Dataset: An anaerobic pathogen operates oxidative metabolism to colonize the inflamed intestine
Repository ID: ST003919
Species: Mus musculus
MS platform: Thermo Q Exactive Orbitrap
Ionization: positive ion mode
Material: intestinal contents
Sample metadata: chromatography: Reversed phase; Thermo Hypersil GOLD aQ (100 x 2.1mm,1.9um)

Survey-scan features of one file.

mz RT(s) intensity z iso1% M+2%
84.0812 926 8.9e6 1 0 -
364.2116 926 1.0e6 1 21 2
118.0861 927 2.1e6 - - -
83.0609 927 1.9e6 - - -
488.2754 928 3.7e6 1 27 4
84.0812 928 8.4e6 - - -
84.0812 928 8.2e6 - - -
74.0964 928 1.1e6 - - -
118.0861 931 2.3e6 - - -
90.5262 932 8.4e5 - - -
172.1696 932 1.2e6 1 11 -
84.0812 932 8.5e6 - - -
118.0861 933 2.3e6 - - -
80.0498 933 9.5e5 - - -
84.0812 935 8.7e6 - - -
214.2529 936 1.6e6 1 15 -
84.0812 937 8.3e6 - - -
118.0861 937 2.3e6 - - -
84.0812 938 8.4e6 - - -
83.0608 938 1.8e6 - - -
315.2529 938 1.4e6 1 18 -
272.2582 939 1.1e6 1 16 -
297.2423 939 8.5e5 1 19 -
84.0812 941 8.9e6 - - -
118.0861 941 2.1e6 - - -
118.0861 943 2.2e6 - - -
83.0608 943 2.0e6 - - -
230.2478 943 7.4e6 1 14 1
84.0812 943 8.6e6 1 0 -
90.5262 944 8.3e5 - - -
118.0861 944 2.4e6 - - -
80.0497 944 9.2e5 - - -
84.0812 945 8.5e6 - - -
74.0964 945 1.3e6 - - -
83.0608 947 1.9e6 - - -
84.0812 947 8.3e6 - - -
118.0861 947 2.2e6 - - -
74.0964 947 1.3e6 - - -
83.0608 947 1.8e6 - - -
84.0812 948 8.6e6 - - -
118.0861 948 2.2e6 - - -
80.0498 949 9.5e5 - - -
118.0861 950 2.2e6 - - -
83.0609 950 2.0e6 - - -
84.0812 951 7.3e6 - - -
84.0812 952 8.7e6 - - -
118.0861 952 2.0e6 - - -
84.0812 953 8.6e6 - - -
83.0609 953 1.9e6 - - -
74.0964 953 1.2e6 - - -
87.0808 954 8.3e5 - - -
84.0812 955 8.0e6 - - -
118.0862 956 2.4e6 - - -
84.0812 957 8.4e6 1 6 -
74.0964 957 1.3e6 - - -
90.5262 957 8.5e5 - - -
118.0862 958 2.2e6 - - -
74.0964 958 1.3e6 - - -
84.0812 959 8.4e6 - - -
83.0609 959 2.0e6 - - -
84.0812 960 8.5e6 - - -
83.0609 961 2.0e6 - - -
84.0812 962 8.4e6 - - -
74.0964 963 1.3e6 - - -
84.0813 964 7.7e6 - - -
118.0862 964 2.3e6 - - -
87.0808 964 8.4e5 - - -
84.0812 965 8.8e6 1 6 -
84.0812 965 8.5e6 - - -
83.0609 965 1.8e6 - - -
118.0862 966 2.2e6 - - -
74.0964 966 1.5e6 - - -
84.0812 967 8.0e6 - - -
84.0812 967 8.5e6 - - -
74.0964 967 2.3e6 - - -
460.2693 967 8.8e5 1 29 4
84.0812 969 8.1e6 - - -
84.0812 970 8.1e6 - - -
118.0862 970 2.1e6 - - -
84.0812 970 8.7e6 - - -
83.0609 971 2.0e6 - - -
84.0812 972 8.2e6 1 7 -
90.5262 973 8.4e5 - - -
84.0812 974 9.1e6 - - -
80.0498 974 1.0e6 - - -
302.3053 974 3.2e6 1 19 -
118.0862 975 2.2e6 - - -
84.0812 976 7.8e6 - - -
84.0812 977 8.0e6 1 6 -
118.0862 977 2.1e6 - - -
74.0964 979 1.3e6 - - -
318.3003 979 9.8e5 1 20 2
84.0812 979 8.2e6 1 5 -
84.0812 980 7.4e6 1 6 -
84.0812 980 8.2e6 - - -
118.0862 982 2.1e6 - - -
74.0964 982 1.4e6 - - -
84.0812 983 8.4e6 1 0 -
83.0609 983 2.0e6 - - -
90.5262 983 8.7e5 - - -
84.0812 984 8.3e6 - - -
84.0812 986 8.7e6 - - -
83.0609 986 2.2e6 - - -
118.0862 986 2.1e6 - - -
288.2533 986 1.6e6 1 18 1
371.3268 987 1.1e6 1 22 2
84.0812 989 8.1e6 - - -
84.0812 989 8.1e6 - - -
83.0609 990 2.0e6 - - -
84.0812 991 8.5e6 1 6 -
74.0964 991 1.5e6 - - -
249.1849 992 1.1e6 1 18 2
118.0862 993 1.9e6 - - -
92.0372 993 8.7e5 - - -
90.5262 993 8.3e5 - - -
84.0812 993 8.3e6 1 6 -
80.0498 993 1.1e6 - - -
74.0964 994 1.6e6 - - -
500.2770 994 1.6e6 1 28 4
357.2786 994 1.7e6 1 27 3
84.0812 994 8.1e6 1 6 -
118.0862 994 2.2e6 - - -
83.0609 994 2.2e6 - - -
74.0964 995 1.6e6 - - -
92.0372 995 8.4e5 - - -
302.2325 995 9.1e5 1 19 -
87.0808 995 8.7e5 - - -
80.0498 996 1.1e6 - - -
84.0812 997 8.3e6 - - -
74.0964 997 1.8e6 - - -
118.0862 997 2.1e6 - - -
83.0608 997 1.9e6 - - -
118.0861 998 2.3e6 - - -
426.2613 999 1.9e6 1 20 2
300.2896 999 1.3e6 1 20 2
84.0812 999 7.5e6 - - -
84.0812 1000 7.8e6 - - -
87.0808 1001 8.2e5 - - -
84.0812 1002 8.3e6 1 7 -
118.0862 1004 2.1e6 - - -
74.0964 1004 1.3e6 - - -
83.0609 1004 2.3e6 - - -
203.1432 1005 8.2e5 - - -
84.0812 1005 8.2e6 - - -
80.0498 1005 1.1e6 - - -
118.0862 1006 2.2e6 - - -
203.1432 1006 1.6e6 1 15 1
74.0964 1006 1.4e6 - - -
83.0609 1006 2.3e6 1 1 -
84.0812 1007 7.5e6 - - -
203.1432 1007 9.4e5 - - -
84.0812 1008 8.0e6 1 6 -
258.2792 1009 2.8e6 1 16 2
92.0372 1009 8.5e5 - - -
84.0812 1009 7.3e6 1 6 -
84.0812 1010 7.9e6 - - -
83.0609 1011 1.7e6 - - -
84.0812 1012 8.0e6 - - -
90.5262 1012 8.4e5 - - -
80.0498 1012 1.1e6 - - -
92.0372 1012 9.2e5 - - -
84.0812 1013 8.1e6 1 6 -
83.0609 1014 2.1e6 - - -
84.0812 1014 7.4e6 1 0 -
302.3053 1014 1.4e6 1 19 2
80.0498 1014 1.2e6 - - -
118.0862 1015 2.0e6 - - -
74.0964 1016 1.6e6 - - -
84.0812 1017 7.9e6 - - -
80.0498 1017 1.1e6 - - -
83.0609 1017 2.1e6 - - -
84.0812 1017 7.8e6 - - -
74.0964 1017 1.7e6 - - -
74.0964 1019 1.8e6 - - -
84.0812 1019 7.3e6 - - -
118.0861 1019 2.1e6 - - -
74.0964 1020 2.2e6 - - -
83.0608 1020 1.9e6 - - -
84.0812 1021 7.8e6 - - -
83.0609 1021 2.1e6 - - -
92.0372 1021 8.8e5 - - -
118.0861 1021 2.0e6 - - -
84.0812 1022 7.8e6 1 5 -
74.0964 1022 2.1e6 - - -
87.0808 1023 9.1e5 - - -
92.0372 1023 9.2e5 - - -
118.0861 1024 1.9e6 - - -
84.0812 1024 7.5e6 - - -
118.0861 1024 2.0e6 - - -
83.0608 1025 1.5e6 - - -
92.0372 1025 9.4e5 - - -
83.0609 1025 2.1e6 - - -
440.2771 1025 1.8e6 1 21 3
74.0964 1026 2.3e6 - - -
200.2009 1026 2.0e6 1 13 1
84.0812 1026 8.2e6 1 6 -
84.0812 1027 7.5e6 1 6 -
83.0609 1027 2.0e6 - - -
118.0862 1028 2.1e6 - - -
74.0964 1029 2.4e6 - - -
92.0372 1029 9.1e5 - - -
83.0609 1029 1.5e6 1 1 -
74.0964 1029 2.5e6 - - -
526.2930 1029 1.5e6 1 28 6
74.0964 1030 2.3e6 - - -
84.0812 1031 7.5e6 - - -
74.0964 1031 2.5e6 - - -
118.0862 1031 2.1e6 - - -
478.2930 1032 2.2e6 1 26 4
92.0372 1032 9.4e5 - - -
74.0964 1032 2.5e6 - - -
83.0609 1032 2.1e6 - - -
84.0812 1033 7.0e6 - - -
502.2929 1033 4.8e6 1 26 4
84.0812 1034 7.6e6 - - -
84.0813 1035 8.0e6 - - -
87.0809 1035 8.5e5 - - -
118.0862 1036 2.1e6 - - -
193.1589 1036 1.2e6 - - -
440.2773 1037 3.1e6 1 22 3
118.0863 1037 2.0e6 - - -
74.0964 1037 2.7e6 - - -
83.0609 1037 1.5e6 - - -
193.1589 1038 1.6e6 1 15 -
84.0812 1038 7.7e6 - - -
80.0498 1038 1.3e6 - - -
83.0609 1039 2.0e6 - - -
84.0812 1040 7.1e6 - - -
74.0964 1040 2.8e6 - - -
87.0809 1040 8.3e5 - - -
84.0812 1041 7.8e6 - - -
267.1720 1041 9.9e5 1 13 -
84.0812 1042 7.1e6 - - -
80.0498 1042 1.2e6 - - -
84.0812 1043 7.5e6 - - -
87.0809 1043 8.5e5 - - -
74.0964 1043 3.2e6 - - -
92.0372 1043 9.6e5 - - -
118.0862 1044 1.9e6 - - -
502.2928 1044 9.4e5 1 28 4
74.0964 1044 3.0e6 - - -
80.0498 1044 1.2e6 - - -
84.0813 1045 7.5e6 1 5 -
478.2929 1045 9.6e5 1 24 4
84.0812 1045 7.1e6 - - -
84.0812 1046 7.5e6 1 6 -
83.0609 1046 2.1e6 - - -
74.0964 1047 2.8e6 - - -
118.0862 1047 1.8e6 - - -
267.1720 1047 1.4e6 1 13 -
80.0498 1048 1.2e6 - - -
74.0964 1048 2.8e6 - - -
74.0964 1049 2.8e6 - - -
417.2959 1049 1.2e6 1 22 3
118.0862 1049 1.9e6 - - -
92.0372 1049 9.7e5 - - -
84.0813 1050 6.9e6 - - -
74.0964 1051 2.7e6 - - -
87.0809 1051 8.5e5 - - -
84.0812 1051 7.6e6 - - -
118.0862 1051 1.8e6 - - -
520.3400 1051 1.2e6 1 28 4
74.0964 1052 3.4e6 1 5 -
92.0372 1053 9.6e5 - - -
84.0812 1053 7.8e6 1 0 -
74.0964 1053 3.1e6 - - -
83.0609 1053 2.4e6 1 1 -
118.0863 1053 1.7e6 - - -
80.0498 1054 1.3e6 - - -
84.0813 1055 6.8e6 - - -
74.0964 1058 3.0e6 - - -
83.0609 1058 2.0e6 1 1 -
118.0862 1059 1.9e6 - - -
84.0812 1060 7.4e6 - - -
452.2774 1060 2.1e6 1 24 3
83.0609 1060 2.1e6 - - -
454.2929 1060 1.1e6 1 21 3
118.0862 1060 1.9e6 - - -
84.0813 1061 7.2e6 - - -
92.0373 1061 1.0e6 - - -
87.0809 1061 9.0e5 - - -
83.0609 1061 1.9e6 - - -
84.0813 1062 7.0e6 - - -
74.0964 1062 2.8e6 - - -
84.0813 1063 7.3e6 - - -
74.0964 1063 2.9e6 - - -
162.0762 1064 8.2e5 - - -
80.0498 1065 1.4e6 - - -
84.0812 1065 7.6e6 - - -
74.0964 1065 3.0e6 - - -
162.0762 1065 8.6e5 - - -
83.0609 1066 1.9e6 - - -
118.0862 1067 2.0e6 - - -
74.0964 1068 3.1e6 - - -
162.0762 1068 8.8e5 - - -
83.0609 1068 2.3e6 1 1 -
84.0812 1069 7.3e6 - - -
87.0809 1069 8.5e5 - - -
83.0609 1069 1.8e6 - - -
162.0762 1070 8.3e5 - - -
74.0964 1071 3.0e6 - - -
83.0609 1071 2.2e6 - - -
84.0812 1072 7.1e6 - - -
84.0813 1073 7.0e6 - - -
83.0609 1073 2.3e6 1 1 -
92.0372 1073 1.0e6 - - -
84.0812 1074 7.5e6 - - -
304.2999 1074 3.1e6 1 21 3
74.0964 1074 2.9e6 - - -
118.0862 1074 1.9e6 - - -
74.0964 1075 3.0e6 - - -
83.0609 1075 2.3e6 - - -
80.0498 1075 1.4e6 - - -
476.2748 1075 9.0e5 1 24 4
162.0762 1075 9.1e5 - - -
87.0809 1075 8.6e5 - - -
118.0862 1076 2.1e6 - - -
92.0372 1076 1.0e6 - - -
84.0812 1077 7.0e6 1 6 -
74.0964 1077 3.0e6 - - -
83.0609 1078 2.1e6 - - -
84.0813 1079 5.9e6 - - -
83.0609 1079 2.1e6 - - -
84.0812 1079 6.9e6 - - -
84.0813 1080 7.0e6 - - -
74.0964 1080 3.1e6 - - -
480.3086 1080 4.6e6 1 25 3
83.0609 1080 2.1e6 1 1 -
74.0964 1081 2.9e6 - - -
92.0372 1081 1.0e6 - - -
74.0964 1081 3.1e6 - - -
84.0812 1081 6.8e6 - - -
83.0609 1082 2.1e6 - - -
83.0609 1082 1.7e6 - - -
118.0862 1083 1.7e6 - - -
84.0812 1083 6.9e6 - - -
80.0498 1083 1.4e6 - - -
162.0762 1084 8.9e5 - - -
496.3398 1085 6.0e6 1 27 4
92.0372 1086 1.0e6 - - -
87.0809 1086 8.7e5 - - -
84.0812 1086 7.0e6 - - -
74.0964 1086 3.1e6 - - -
83.0609 1086 2.2e6 - - -
80.0498 1086 1.5e6 - - -
84.0812 1087 6.3e6 - - -
74.0964 1087 3.0e6 - - -
118.0862 1087 2.0e6 - - -
162.0761 1087 9.9e5 - - -
84.0812 1088 6.5e6 1 6 -
498.2826 1088 1.2e6 1 21 4
74.0964 1088 3.0e6 - - -
118.0862 1088 1.9e6 - - -
92.0372 1088 1.0e6 - - -
84.0813 1089 6.5e6 - - -
74.0964 1089 3.2e6 - - -
162.0761 1089 8.8e5 - - -
74.0964 1090 3.3e6 - - -
84.0812 1090 7.0e6 - - -
83.0609 1091 2.2e6 1 1 -
74.0964 1091 3.2e6 - - -
301.1410 1092 8.7e5 - - -
324.2169 1092 8.6e5 1 18 -
84.0812 1092 6.2e6 - - -
84.0812 1092 6.3e6 - - -
162.0762 1092 8.8e5 - - -
84.0812 1093 6.9e6 - - -
80.0498 1093 1.5e6 - - -
74.0964 1093 3.1e6 - - -
118.0863 1093 1.6e6 - - -
83.0609 1094 2.3e6 - - -
74.0964 1094 3.3e6 - - -
83.0609 1094 1.5e6 - - -
480.3085 1095 2.1e6 1 26 -
330.2638 1095 8.4e5 1 21 -
84.0812 1095 6.8e6 - - -
118.0862 1095 1.7e6 - - -
92.0372 1095 1.1e6 - - -
111.0202 1095 1.0e6 - - -
162.0761 1095 9.6e5 - - -
74.0964 1096 3.2e6 - - -
279.1591 1096 2.7e6 - - -
149.0234 1096 1.1e6 1 9 -
83.0609 1096 1.6e6 - - -
74.0964 1097 3.1e6 - - -
74.0964 1098 3.2e6 - - -
74.0964 1098 3.1e6 - - -
84.0812 1099 6.6e6 - - -
83.0609 1099 1.9e6 - - -
84.0812 1100 6.9e6 1 6 -
74.0964 1100 3.4e6 - - -
118.0862 1101 1.6e6 - - -
87.0808 1102 8.4e5 - - -
84.0812 1102 6.5e6 - - -
83.0609 1102 2.0e6 - - -
83.0609 1103 2.0e6 - - -
74.0964 1103 3.2e6 - - -
80.0499 1104 1.5e6 - - -
84.0812 1104 6.5e6 - - -
92.0372 1104 1.0e6 - - -
